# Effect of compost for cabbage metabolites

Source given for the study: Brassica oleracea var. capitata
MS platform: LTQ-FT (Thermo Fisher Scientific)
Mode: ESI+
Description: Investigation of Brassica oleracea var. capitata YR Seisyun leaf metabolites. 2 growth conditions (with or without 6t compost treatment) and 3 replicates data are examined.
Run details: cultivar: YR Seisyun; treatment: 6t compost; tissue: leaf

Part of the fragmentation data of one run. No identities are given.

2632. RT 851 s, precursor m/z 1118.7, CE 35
mass/charge & RA \\
344.0 & 0.159 \\
429.2 & 0.143 \\
476.2 & 0.095 \\
499.4 & 0.069 \\
558.4 & 0.121 \\
581.4 & 0.157 \\
643.3 & 0.300 \\
667.2 & 0.234 \\
721.0 & 0.055 \\
728.7 & 0.063 \\
772.5 & 0.160 \\
825.5 & 0.043 \\
870.0 & 0.073 \\
885.6 & 0.092 \\
886.6 & 0.188 \\
904.4 & 0.051 \\
922.7 & 0.161 \\
966.5 & 0.046 \\
968.3 & 0.148 \\
986.4 & 1.000 \\
1010.5 & 0.183 \\
1017.4 & 0.310 \\
1064.1 & 0.122 \\
1082.8 & 0.045 \\
1092.0 & 0.055 \\
1100.4 & 0.433 \\

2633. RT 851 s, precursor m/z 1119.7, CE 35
mass/charge & RA \\
344.4 & 0.158 \\
643.6 & 0.345 \\
644.5 & 0.178 \\
773.3 & 0.111 \\
909.8 & 0.217 \\
986.9 & 0.263 \\
987.5 & 1.000 \\
1003.7 & 0.270 \\
1011.5 & 0.181 \\
1101.7 & 0.086 \\

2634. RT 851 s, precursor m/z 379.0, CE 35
mass/charge & RA \\
310.1 & 0.440 \\
311.0 & 1.000 \\

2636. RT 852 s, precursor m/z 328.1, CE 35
mass/charge & RA \\
118.1 & 0.332 \\
148.1 & 0.171 \\
166.0 & 1.000 \\
284.0 & 0.013 \\
295.1 & 0.015 \\
310.0 & 0.056 \\

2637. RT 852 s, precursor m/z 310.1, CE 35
mass/charge & RA \\
115.1 & 0.011 \\
148.1 & 1.000 \\
204.1 & 0.012 \\
244.2 & 0.016 \\
246.1 & 0.033 \\
268.0 & 0.020 \\
282.0 & 0.046 \\

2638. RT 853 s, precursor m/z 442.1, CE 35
mass/charge & RA \\
148.4 & 0.023 \\
186.3 & 0.197 \\
190.3 & 0.028 \\
240.0 & 0.090 \\
250.2 & 0.217 \\
253.2 & 0.112 \\
261.0 & 0.050 \\
262.6 & 0.062 \\
304.6 & 0.099 \\
313.1 & 0.033 \\
321.5 & 0.157 \\
330.4 & 0.112 \\
331.1 & 0.057 \\
341.0 & 0.077 \\
342.9 & 0.096 \\
344.2 & 0.043 \\
345.7 & 0.030 \\
364.0 & 0.016 \\
368.1 & 0.110 \\
392.7 & 0.249 \\
396.3 & 0.139 \\
397.2 & 0.070 \\
401.1 & 0.200 \\
404.2 & 0.043 \\
405.3 & 0.075 \\
413.2 & 0.055 \\
423.0 & 0.034 \\
424.2 & 1.000 \\
424.9 & 0.182 \\
433.3 & 0.201 \\

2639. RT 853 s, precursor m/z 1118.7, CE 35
mass/charge & RA \\
344.3 & 0.435 \\
558.1 & 0.171 \\
599.1 & 0.078 \\
610.3 & 0.214 \\
681.5 & 0.072 \\
738.1 & 0.082 \\
772.4 & 0.638 \\
968.4 & 0.584 \\
986.5 & 1.000 \\
1017.6 & 0.179 \\

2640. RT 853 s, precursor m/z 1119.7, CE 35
mass/charge & RA \\
343.8 & 0.256 \\
582.4 & 0.319 \\
625.1 & 0.278 \\
712.0 & 0.105 \\
738.3 & 0.204 \\
757.3 & 0.586 \\
781.9 & 0.299 \\
943.3 & 0.391 \\
969.5 & 0.183 \\
986.2 & 0.141 \\
987.2 & 0.807 \\
1009.7 & 0.409 \\
1018.5 & 0.276 \\
1065.4 & 1.000 \\

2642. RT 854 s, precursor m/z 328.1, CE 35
mass/charge & RA \\
118.2 & 0.375 \\
148.2 & 0.187 \\
166.0 & 1.000 \\
284.2 & 0.016 \\
295.1 & 0.015 \\
310.2 & 0.072 \\

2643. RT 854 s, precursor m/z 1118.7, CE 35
mass/charge & RA \\
421.6 & 0.170 \\
558.3 & 0.149 \\
643.1 & 0.060 \\
664.1 & 0.061 \\
885.9 & 0.364 \\
942.9 & 0.152 \\
968.2 & 0.094 \\
986.5 & 1.000 \\
1002.8 & 0.056 \\
1008.5 & 0.410 \\
1019.5 & 0.125 \\
1100.3 & 0.660 \\

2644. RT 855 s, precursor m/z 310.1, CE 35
mass/charge & RA \\
148.1 & 1.000 \\
204.0 & 0.010 \\
244.1 & 0.020 \\
246.0 & 0.043 \\
267.9 & 0.039 \\
282.0 & 0.082 \\

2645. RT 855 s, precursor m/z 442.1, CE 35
mass/charge & RA \\
167.0 & 0.063 \\
182.4 & 0.089 \\
194.2 & 0.063 \\
198.4 & 0.243 \\
227.2 & 0.067 \\
260.4 & 0.297 \\
270.1 & 0.144 \\
279.9 & 0.151 \\
282.3 & 0.104 \\
294.4 & 0.142 \\
295.1 & 0.292 \\
307.2 & 0.127 \\
309.5 & 0.074 \\
311.3 & 0.125 \\
314.0 & 0.095 \\
322.2 & 0.037 \\
327.2 & 0.072 \\
332.2 & 0.202 \\
344.3 & 0.105 \\
345.1 & 0.114 \\
366.3 & 0.042 \\
378.3 & 0.146 \\
385.3 & 0.110 \\
394.4 & 0.161 \\
395.8 & 0.224 \\
398.4 & 0.033 \\
406.2 & 0.655 \\
407.1 & 0.062 \\
411.3 & 0.227 \\
414.6 & 0.061 \\
419.4 & 0.055 \\
423.4 & 0.178 \\
424.1 & 1.000 \\
425.2 & 0.390 \\
425.8 & 0.217 \\
431.1 & 0.134 \\

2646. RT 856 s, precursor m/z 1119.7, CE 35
mass/charge & RA \\
344.4 & 0.112 \\
523.5 & 0.514 \\
558.6 & 1.000 \\
608.4 & 0.150 \\
644.2 & 0.336 \\
649.1 & 0.339 \\
662.2 & 0.713 \\
686.3 & 0.541 \\
787.8 & 0.342 \\
916.6 & 0.667 \\
986.4 & 0.835 \\
987.6 & 0.668 \\
1101.7 & 0.518 \\

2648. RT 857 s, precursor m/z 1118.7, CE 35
mass/charge & RA \\
344.0 & 0.069 \\
558.0 & 0.209 \\
570.4 & 0.104 \\
643.2 & 0.655 \\
665.3 & 0.211 \\
885.4 & 0.220 \\
924.7 & 0.181 \\
950.2 & 0.078 \\
986.3 & 1.000 \\
1060.7 & 0.305 \\
1082.5 & 0.081 \\

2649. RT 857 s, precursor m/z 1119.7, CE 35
mass/charge & RA \\
541.5 & 0.406 \\
558.1 & 0.530 \\
579.3 & 0.485 \\
625.3 & 0.153 \\
626.2 & 0.202 \\
643.2 & 0.395 \\
712.7 & 0.072 \\
773.8 & 0.774 \\
874.3 & 0.166 \\
877.6 & 0.329 \\
888.4 & 0.525 \\
900.3 & 1.000 \\
963.6 & 0.358 \\
987.3 & 0.566 \\
1028.2 & 0.080 \\
1083.7 & 0.101 \\

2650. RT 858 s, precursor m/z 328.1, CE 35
mass/charge & RA \\
118.1 & 0.344 \\
148.1 & 0.162 \\
166.1 & 1.000 \\
284.0 & 0.116 \\
295.2 & 0.011 \\
309.4 & 0.019 \\
310.1 & 0.114 \\

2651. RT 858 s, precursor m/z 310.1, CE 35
mass/charge & RA \\
114.1 & 0.016 \\
148.1 & 1.000 \\
174.9 & 0.011 \\
177.0 & 0.018 \\
180.1 & 0.012 \\
202.0 & 0.028 \\
203.9 & 0.062 \\
208.1 & 0.015 \\
209.2 & 0.018 \\
224.9 & 0.011 \\
244.1 & 0.084 \\
245.1 & 0.014 \\
246.0 & 0.167 \\
247.2 & 0.032 \\
267.9 & 0.134 \\
282.0 & 0.321 \\
292.2 & 0.020 \\

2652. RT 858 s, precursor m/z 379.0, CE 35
mass/charge & RA \\
309.4 & 0.018 \\
310.0 & 0.282 \\
311.0 & 1.000 \\

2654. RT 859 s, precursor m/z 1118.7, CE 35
mass/charge & RA \\
450.2 & 0.502 \\
625.3 & 0.865 \\
665.6 & 1.000 \\
709.9 & 0.210 \\
754.2 & 0.159 \\
775.1 & 0.400 \\
1017.6 & 0.203 \\
1025.3 & 0.636 \\
1028.6 & 0.097 \\
1074.2 & 0.462 \\
1100.5 & 0.969 \\

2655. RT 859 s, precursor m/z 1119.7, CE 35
mass/charge & RA \\
540.2 & 0.834 \\
644.6 & 0.167 \\
652.7 & 0.214 \\
690.7 & 0.180 \\
755.7 & 0.513 \\
859.5 & 0.375 \\
886.6 & 0.496 \\
962.3 & 0.214 \\
1011.5 & 0.401 \\
1045.5 & 1.000 \\
1076.1 & 0.158 \\

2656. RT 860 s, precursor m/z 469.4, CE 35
mass/charge & RA \\
158.9 & 0.122 \\
175.1 & 0.123 \\
182.3 & 0.061 \\
206.8 & 0.146 \\
238.9 & 0.195 \\
244.2 & 0.206 \\
253.2 & 0.388 \\
275.9 & 0.129 \\
277.1 & 0.056 \\
283.5 & 0.186 \\
305.0 & 0.204 \\
307.2 & 0.140 \\
320.0 & 0.161 \\
323.0 & 0.083 \\
338.3 & 0.077 \\
341.4 & 0.280 \\
348.4 & 0.163 \\
364.2 & 0.275 \\
369.9 & 0.118 \\
371.1 & 0.419 \\
389.3 & 0.493 \\
396.0 & 0.094 \\
402.8 & 0.101 \\
404.3 & 0.072 \\
405.3 & 0.129 \\
412.0 & 0.386 \\
412.7 & 0.242 \\
420.3 & 1.000 \\
421.1 & 0.431 \\
423.8 & 0.217 \\
433.3 & 0.140 \\
443.9 & 0.365 \\
451.2 & 0.378 \\
460.3 & 0.534 \\

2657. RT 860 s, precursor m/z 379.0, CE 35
mass/charge & RA \\
310.0 & 0.394 \\
311.0 & 1.000 \\

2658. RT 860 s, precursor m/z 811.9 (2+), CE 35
mass/charge & RA \\
308.3 & 0.019 \\
439.2 & 0.011 \\
456.2 & 0.018 \\
538.4 & 0.012 \\
555.3 & 0.013 \\
666.3 & 0.084 \\
667.1 & 0.043 \\
680.3 & 0.338 \\
681.0 & 0.145 \\
682.2 & 0.012 \\
722.8 & 0.076 \\
723.6 & 0.036 \\
727.8 & 0.023 \\
728.6 & 0.028 \\
737.0 & 1.000 \\
738.0 & 0.084 \\
781.5 & 0.010 \\
788.5 & 0.176 \\
789.5 & 0.017 \\
793.7 & 0.062 \\
794.4 & 0.021 \\
802.2 & 0.048 \\
994.6 & 0.028 \\
995.5 & 0.027 \\
996.6 & 0.012 \\
1065.5 & 0.029 \\
1066.5 & 0.055 \\
1067.4 & 0.015 \\
1164.6 & 0.067 \\
1165.6 & 0.140 \\
1166.6 & 0.050 \\
1167.6 & 0.011 \\
1221.6 & 0.025 \\
1222.6 & 0.060 \\
1223.6 & 0.026 \\

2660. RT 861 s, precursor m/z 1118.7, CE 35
mass/charge & RA \\
769.1 & 1.000 \\
885.5 & 0.345 \\
1060.5 & 0.724 \\
1098.0 & 0.280 \\

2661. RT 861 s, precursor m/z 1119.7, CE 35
mass/charge & RA \\
600.3 & 0.848 \\
865.9 & 0.510 \\
1017.6 & 1.000 \\

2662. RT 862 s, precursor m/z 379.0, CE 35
mass/charge & RA \\
310.0 & 0.303 \\
311.0 & 1.000 \\

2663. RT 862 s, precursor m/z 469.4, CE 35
mass/charge & RA \\
188.0 & 0.081 \\
229.4 & 0.171 \\
235.2 & 0.510 \\
251.1 & 0.425 \\
284.1 & 0.132 \\
303.2 & 0.089 \\
307.2 & 0.461 \\
345.2 & 0.230 \\
350.9 & 0.249 \\
352.1 & 0.118 \\
354.1 & 0.095 \\
371.3 & 0.631 \\
388.5 & 0.577 \\
389.3 & 0.195 \\
394.6 & 0.217 \\
405.1 & 0.329 \\
408.8 & 0.253 \\
411.2 & 0.157 \\
412.9 & 0.411 \\
419.0 & 0.769 \\
425.2 & 0.153 \\
432.6 & 0.434 \\
447.5 & 1.000 \\
448.7 & 0.081 \\
451.3 & 0.706 \\
452.2 & 0.158 \\
455.3 & 0.168 \\
460.0 & 0.045 \\
461.3 & 0.118 \\

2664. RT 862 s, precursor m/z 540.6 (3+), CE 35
mass/charge & RA \\
201.0 & 0.115 \\
230.1 & 0.075 \\
336.3 & 0.422 \\
369.1 & 0.670 \\
377.2 & 0.094 \\
379.2 & 0.889 \\
387.1 & 0.162 \\
398.0 & 0.196 \\
409.1 & 0.888 \\
411.1 & 0.612 \\
413.7 & 0.140 \\
441.2 & 0.156 \\
443.0 & 0.282 \\
451.1 & 0.067 \\
467.2 & 0.214 \\
495.3 & 0.197 \\
506.4 & 0.208 \\
516.7 & 0.074 \\
522.4 & 0.168 \\
735.3 & 1.000 \\
736.6 & 0.659 \\

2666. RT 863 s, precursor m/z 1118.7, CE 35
mass/charge & RA \\
328.4 & 0.639 \\
677.4 & 0.255 \\
794.2 & 0.160 \\
962.8 & 0.324 \\
986.9 & 1.000 \\
1074.6 & 0.968 \\

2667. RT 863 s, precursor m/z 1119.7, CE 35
mass/charge & RA \\
622.3 & 0.518 \\
1008.3 & 0.962 \\
1087.5 & 1.000 \\
